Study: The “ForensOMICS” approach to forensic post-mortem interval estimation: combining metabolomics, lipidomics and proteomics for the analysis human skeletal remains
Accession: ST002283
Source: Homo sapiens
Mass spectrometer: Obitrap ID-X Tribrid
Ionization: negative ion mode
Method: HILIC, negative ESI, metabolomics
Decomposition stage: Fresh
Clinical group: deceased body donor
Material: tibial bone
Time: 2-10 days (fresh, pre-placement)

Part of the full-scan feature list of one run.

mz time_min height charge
699.539 7.14 2.7e5 1
819.633 7.15 4.2e6 1
831.633 7.15 2.2e6 1
935.679 7.15 1.1e6 1
367.242 7.15 1.1e6 1
999.728 7.15 1.0e6 1
394.261 7.15 6.9e5 -
925.652 7.15 3.5e5 -
951.667 7.15 3.5e5 1
973.699 7.15 3.4e5 1
416.282 7.15 3.1e5 -
1039.761 7.15 3.1e5 1
957.703 7.15 2.9e5 1
865.637 7.15 2.6e5 1
733.560 7.19 9.4e5 1
845.648 7.20 1.8e6 1
893.668 7.22 2.5e5 -
961.694 7.23 1.8e6 1
919.684 7.23 4.1e5 -
781.616 7.23 3.0e5 1
585.482 7.24 5.4e5 1
682.469 7.24 5.1e5 1
568.492 7.25 3.3e6 1
558.464 7.25 7.8e5 1
683.544 7.28 2.6e5 -
807.632 7.29 2.3e6 1
598.503 7.29 9.0e5 1
779.601 7.29 4.8e5 1
607.456 7.29 4.0e5 1
588.474 7.29 3.2e5 1
777.586 7.29 2.6e5 1
695.543 7.31 4.7e5 1
719.544 7.32 1.0e6 1
788.578 7.32 3.5e5 1
809.611 7.32 2.6e5 1
833.647 7.33 1.6e6 1
681.528 7.34 2.9e5 1
920.688 7.34 2.5e5 -
521.492 7.35 3.7e5 1
987.710 7.36 1.3e6 -
759.575 7.36 5.3e5 1
709.559 7.37 1.4e6 1
819.632 7.39 2.9e6 1
721.559 7.39 1.7e6 1
988.713 7.39 9.5e5 -
846.544 7.39 7.0e5 1
767.565 7.39 3.3e5 1
755.565 7.39 2.4e5 -
778.557 7.40 6.7e6 1
887.619 7.40 3.0e5 1
845.648 7.44 2.2e6 1
747.575 7.44 1.9e6 1
793.581 7.44 2.5e5 1
775.594 7.45 1.1e7 1
735.575 7.45 5.6e6 1
843.581 7.45 1.1e6 1
781.580 7.45 9.3e5 1
804.573 7.46 1.1e7 1
872.560 7.46 1.1e6 1
945.699 7.46 6.6e5 1
781.544 7.47 3.1e5 1
1049.782 7.47 2.8e5 1
940.546 7.47 2.6e5 1
854.589 7.48 3.5e5 1
681.529 7.50 4.6e5 1
755.564 7.53 4.4e5 1
959.716 7.53 2.4e5 -
709.559 7.54 2.7e6 1
807.559 7.54 2.8e5 -
943.721 7.54 2.5e5 1
972.718 7.55 3.7e5 -
827.625 7.55 3.2e5 1
707.544 7.56 4.0e6 1
801.610 7.56 9.6e5 1
753.549 7.56 3.5e5 1
775.531 7.57 3.1e5 1
835.590 7.58 2.5e5 -
735.575 7.59 1.1e7 1
781.580 7.59 1.6e6 1
1099.268 7.59 1.0e6 1
773.591 7.59 8.8e5 1
803.562 7.59 8.3e5 -
971.714 7.59 5.7e5 -
733.560 7.62 3.8e6 1
853.640 7.62 3.0e5 1
801.547 7.62 2.9e5 1
915.652 7.62 2.9e5 -
822.651 7.62 2.5e5 -
807.596 7.64 1.5e6 1
829.578 7.64 8.1e5 -
911.678 7.64 4.4e5 1
761.591 7.65 1.2e7 1
830.587 7.65 2.5e6 1
898.573 7.65 3.2e5 1
1041.776 7.65 2.6e5 1
820.636 7.66 3.4e5 -
933.701 7.66 2.8e5 1
833.575 7.68 2.8e5 1
937.694 7.70 1.5e6 1
833.648 7.70 5.3e5 1
582.508 7.73 6.6e7 1
1120.017 7.73 1.1e6 1
536.502 7.73 6.1e5 1
676.516 7.73 2.9e5 1
572.479 7.74 7.3e6 1
599.498 7.74 3.5e6 1
696.485 7.74 3.4e6 1
650.495 7.74 2.0e6 1
1109.988 7.74 7.4e5 1
621.518 7.75 7.6e5 1
935.716 7.75 3.5e5 -
777.610 7.77 1.5e6 1
896.688 7.78 4.2e5 -
787.606 7.80 5.7e6 1
833.612 7.80 6.6e5 1
855.594 7.80 4.2e5 1
608.524 7.82 1.7e6 1
721.560 7.82 7.1e5 1
723.574 7.82 3.5e5 1
598.495 7.82 3.0e5 -
1025.782 7.82 2.6e5 1
762.561 7.83 2.6e5 -
709.560 7.85 3.9e5 1
1051.798 7.85 2.5e5 -
963.710 7.86 6.1e6 1
953.685 7.86 5.8e5 1
995.699 7.86 4.5e5 -
747.575 7.87 6.4e5 -
795.595 7.87 2.5e5 1
749.590 7.88 1.0e6 1
837.606 7.88 6.8e5 1
790.614 7.89 2.7e5 -
735.575 7.90 3.1e6 1
980.704 7.90 6.0e5 -
835.662 7.90 5.0e5 1
781.580 7.90 4.3e5 1
807.629 7.90 2.5e5 1
1031.697 7.91 3.8e5 1
833.648 7.92 3.3e5 1
895.684 7.93 7.0e5 -
989.725 7.96 8.7e6 1
1057.712 7.96 6.0e5 1
979.702 7.97 8.8e5 -
764.577 7.97 7.5e5 1
921.699 7.99 1.3e6 1
909.662 7.99 3.1e5 -
709.560 7.99 2.5e5 1
790.594 8.00 8.7e5 1
847.663 8.00 6.5e5 1
863.621 8.00 5.0e5 -
596.523 8.00 4.1e5 1
864.625 8.03 3.2e5 -
584.523 8.04 4.0e6 1
574.495 8.04 5.0e5 1
1006.722 8.04 3.4e5 -
893.668 8.04 3.2e5 -
698.501 8.04 3.0e5 1
601.514 8.04 2.7e5 1
735.575 8.05 2.3e6 1
723.575 8.05 6.5e5 1
889.637 8.05 5.1e5 1
581.524 8.05 4.5e5 1
781.580 8.05 3.8e5 1
721.560 8.05 2.7e5 1
491.357 8.07 6.9e6 1
795.559 8.07 4.5e5 1
948.718 8.07 1.7e6 -
809.575 8.07 4.3e5 1
959.678 8.07 2.7e5 -
761.591 8.08 2.1e6 1
935.677 8.08 5.8e5 1
807.596 8.08 3.0e5 1
1019.699 8.08 2.6e5 1
973.730 8.09 3.6e6 1
749.591 8.11 4.0e6 1
947.715 8.12 2.7e6 -
939.710 8.12 2.3e6 1
919.684 8.12 8.4e5 1
1174.287 8.12 8.3e5 1
1173.286 8.12 6.8e5 -
835.663 8.12 3.5e5 1
817.578 8.12 3.2e5 1
811.587 8.15 2.4e5 1
596.524 8.16 2.8e6 1
586.495 8.16 4.1e5 1
837.607 8.19 1.4e6 1
801.622 8.19 4.9e5 -
723.575 8.20 6.3e5 1
763.573 8.20 4.4e5 -
957.736 8.22 4.2e5 1
931.721 8.22 3.5e5 1
1045.714 8.22 2.5e5 -
847.664 8.23 3.7e5 1
737.591 8.24 4.9e6 1
749.591 8.24 4.8e6 1
806.588 8.24 1.3e6 1
783.596 8.24 1.1e6 1
795.596 8.24 8.1e5 1
891.653 8.24 3.9e5 1
817.578 8.24 3.3e5 1
805.578 8.24 3.0e5 -
831.647 8.25 2.7e5 -
809.575 8.26 9.0e5 1
917.668 8.28 1.1e6 1
821.612 8.28 7.2e5 1
799.583 8.28 3.6e5 1
843.593 8.28 2.8e5 1
775.606 8.29 4.2e6 1
832.602 8.29 3.0e6 1
871.612 8.29 4.1e5 1
893.564 8.29 3.7e5 -
899.581 8.29 2.8e5 -
763.607 8.30 3.3e7 1
809.612 8.30 6.0e6 1
803.626 8.30 5.1e6 1
831.594 8.30 1.8e6 -
735.576 8.30 1.5e6 1
835.591 8.30 7.2e5 1
900.588 8.30 2.9e5 1
730.437 8.31 6.0e5 -
955.702 8.31 4.8e5 1
473.398 8.31 2.9e5 1
1034.716 8.31 2.5e5 -
965.726 8.32 7.2e6 1
943.684 8.32 1.5e6 1
1095.880 8.32 3.6e5 1
855.656 8.33 5.5e6 1
923.644 8.33 4.9e5 1
1033.713 8.33 3.2e5 -
835.627 8.34 3.9e6 1
991.741 8.35 7.2e6 1
1059.728 8.35 4.4e5 1
764.577 8.37 2.6e5 -
829.641 8.38 3.4e6 1
917.706 8.38 4.9e5 1
1017.756 8.38 4.4e5 -
783.596 8.39 7.4e5 1
897.628 8.39 3.7e5 1
737.591 8.40 3.3e6 1
837.606 8.40 6.1e5 1
815.638 8.40 5.9e5 1
805.578 8.40 2.5e5 1
865.638 8.41 1.7e6 1
582.508 8.41 3.2e5 -
877.660 8.41 2.9e5 -
969.699 8.42 9.8e5 1
1095.880 8.42 2.9e5 1
831.594 8.43 1.6e6 -
811.618 8.43 6.7e5 1
899.581 8.43 2.7e5 -
763.607 8.43 2.5e7 1
893.564 8.43 3.6e5 1
799.583 8.43 3.4e5 1
825.601 8.45 3.4e5 1
789.623 8.46 2.3e7 1
857.609 8.46 1.4e6 1
837.633 8.47 5.2e5 1
919.580 8.47 2.4e5 1
851.622 8.48 3.4e5 1
808.628 8.49 5.4e5 -
981.719 8.50 1.2e6 1
1021.715 8.50 4.8e5 1
913.692 8.50 3.9e5 1
744.584 8.51 5.1e5 1
877.639 8.51 4.4e5 1
731.439 8.51 3.5e5 1
641.374 8.51 3.2e5 -
1023.730 8.52 3.2e5 1
594.545 8.53 4.4e5 1
1029.720 8.53 3.9e5 1
917.706 8.53 3.7e5 1
834.645 8.54 3.9e5 -
1007.735 8.55 8.4e5 -
1005.719 8.55 5.1e5 -
933.736 8.55 4.4e5 1
839.622 8.55 3.9e5 1
724.517 8.55 3.8e5 1
1048.734 8.55 3.3e5 -
943.723 8.55 3.2e5 1
678.527 8.55 2.7e5 1
610.539 8.56 1.1e7 1
600.511 8.56 9.4e5 1
627.529 8.56 4.8e5 1
959.752 8.59 4.1e5 1
865.638 8.60 1.9e6 1
961.695 8.60 1.0e6 1
897.700 8.60 1.0e6 1
743.581 8.60 1.0e6 -
1031.735 8.60 4.7e5 -
891.653 8.61 1.4e6 1
1047.730 8.61 4.9e5 -
911.678 8.61 3.4e5 1
976.749 8.62 2.0e6 -
843.656 8.62 1.4e6 1
923.716 8.63 4.0e6 1
937.694 8.63 1.4e6 -
1008.738 8.63 5.5e5 -
1003.705 8.63 3.8e5 -
751.606 8.63 3.2e5 1
957.710 8.63 3.1e5 1
662.571 8.64 3.6e5 1
1178.774 8.64 2.9e5 1
1035.728 8.65 3.5e5 1
949.730 8.66 5.9e6 1
967.740 8.66 5.7e6 1
636.555 8.66 1.2e6 1
938.698 8.66 8.9e5 -
803.638 8.66 5.2e5 1
808.627 8.67 4.6e5 1
777.622 8.68 8.7e5 1
817.642 8.69 1.2e6 1
895.683 8.69 3.3e5 -
834.644 8.70 4.5e5 1
1152.758 8.70 4.2e5 1
921.700 8.71 1.4e6 1
688.586 8.71 2.8e5 1
988.713 8.72 6.7e5 -
987.710 8.74 1.0e6 -
919.686 8.74 8.7e5 1
963.710 8.75 3.0e6 1
951.743 8.75 2.2e6 1
948.718 8.75 2.0e6 -
837.607 8.77 5.0e5 1
945.700 8.79 3.8e6 1
947.714 8.79 3.5e6 -
1049.745 8.79 2.9e5 1
1032.739 8.79 2.6e5 -
989.725 8.80 2.2e6 1
791.637 8.80 7.4e5 1
935.753 8.80 3.5e5 1
817.653 8.83 8.8e5 1
612.555 8.83 8.7e5 1
961.767 8.83 3.7e5 1
973.729 8.84 3.0e6 1
751.607 8.84 3.2e5 1
839.620 8.84 2.5e5 1
1016.724 8.85 9.7e5 1
850.646 8.85 2.8e5 -
609.555 8.86 6.9e5 1
777.622 8.88 8.4e5 1
849.643 8.88 5.1e5 -
823.627 8.88 4.7e5 1
1033.750 8.88 3.7e5 -
1013.725 8.88 3.7e5 1
875.659 8.88 3.3e5 1
953.751 8.88 3.2e5 -
378.916 8.88 2.8e5 1
1019.771 8.93 3.4e5 1
929.705 8.94 2.7e5 -
971.715 8.94 3.4e6 1
624.555 8.94 5.9e5 1
797.648 8.95 3.3e5 1
857.672 8.96 1.9e7 1
987.629 8.96 3.8e5 1
847.643 8.96 3.8e5 1
925.659 8.97 1.9e6 1
993.645 8.97 4.0e5 1
765.622 8.99 1.8e6 1
811.628 9.00 4.9e5 1
831.657 9.02 1.4e7 1
743.581 9.02 4.4e5 1
967.629 9.02 2.6e5 1
791.638 9.03 5.2e6 1
899.644 9.03 1.4e6 1
817.654 9.03 6.4e5 1
821.627 9.03 2.9e5 1
837.643 9.04 1.1e6 1
859.626 9.04 3.3e5 1
893.669 9.07 3.3e5 1
925.731 9.10 1.8e6 1
983.734 9.10 8.9e5 1
1015.740 9.10 7.5e5 -
1017.755 9.10 6.5e5 -
683.421 9.10 4.6e5 1
951.746 9.11 1.5e7 1
1019.734 9.11 7.4e5 1
772.483 9.11 6.3e5 1
923.715 9.12 1.1e6 1
941.723 9.12 1.1e6 1
1009.751 9.12 8.9e5 1
940.713 9.12 5.7e5 -
879.659 9.12 3.0e5 -
967.740 9.13 5.7e6 1
1035.727 9.14 2.8e5 1
993.756 9.15 4.7e6 1
949.731 9.16 4.8e6 1
867.653 9.17 3.2e5 1
854.669 9.18 9.3e5 1
1061.743 9.18 3.1e5 -
871.687 9.18 2.7e5 1
860.690 9.19 3.8e5 1
975.746 9.20 4.0e6 -
995.765 9.20 1.2e6 1
828.654 9.22 1.2e6 1
965.725 9.25 4.9e6 1
977.761 9.26 1.0e7 1
991.741 9.26 4.5e6 -
622.576 9.26 8.5e5 1
1045.749 9.26 6.6e5 1
833.672 9.26 5.9e5 1
